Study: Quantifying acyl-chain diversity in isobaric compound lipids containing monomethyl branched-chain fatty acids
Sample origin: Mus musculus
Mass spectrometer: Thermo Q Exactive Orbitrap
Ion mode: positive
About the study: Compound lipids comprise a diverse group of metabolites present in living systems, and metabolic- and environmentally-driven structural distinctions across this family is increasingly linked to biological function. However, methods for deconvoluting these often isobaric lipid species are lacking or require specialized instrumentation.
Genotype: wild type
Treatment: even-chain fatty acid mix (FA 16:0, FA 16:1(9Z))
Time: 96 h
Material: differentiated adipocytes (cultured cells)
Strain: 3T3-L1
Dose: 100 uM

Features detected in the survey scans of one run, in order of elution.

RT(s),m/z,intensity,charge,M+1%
1885,848.7690,7.0e5,1,58
1885,850.7842,6.1e5,1,56
1885,836.7686,3.8e5,1,60
1885,846.7540,3.2e5,1,59
1885,876.8004,3.1e5,1,56
1885,834.7536,3.0e5,1,63
1885,808.7375,3.0e5,1,48
1885,794.7218,2.5e5,1,57
1885,862.7850,2.1e5,1,54
1885,796.7373,1.9e5,-,-
1885,878.8146,1.7e5,-,-
1886,824.7676,4.7e5,1,46
1886,818.7223,2.6e5,1,58
1894,822.7532,1.0e6,1,49
1894,820.7380,7.2e5,-,-
1894,848.7693,7.0e5,1,60
1894,850.7848,6.1e5,-,-
1894,824.7675,4.6e5,-,-
1894,836.7689,3.2e5,-,-
1894,808.7379,2.5e5,1,71
1894,862.7847,2.1e5,-,-
1894,835.7576,1.7e5,-,-
1894,847.7562,1.7e5,-,-
1898,822.7531,1.2e6,1,48
1898,820.7379,8.9e5,1,56
1898,848.7691,7.7e5,1,60
1898,851.7877,3.6e5,-,-
1898,834.7535,3.4e5,-,-
1898,818.7228,3.3e5,1,50
1898,808.7374,3.2e5,1,43
1898,846.7536,3.0e5,1,66
1898,825.7720,2.3e5,1,19
1898,806.7222,2.0e5,1,68
1898,796.7373,1.7e5,-,-
1901,850.7840,6.5e5,-,-
1901,836.7686,3.3e5,1,58
1901,876.8008,3.0e5,1,55
1901,862.7839,2.2e5,-,-
1901,852.7937,1.7e5,-,-
1907,822.7533,1.0e6,1,57
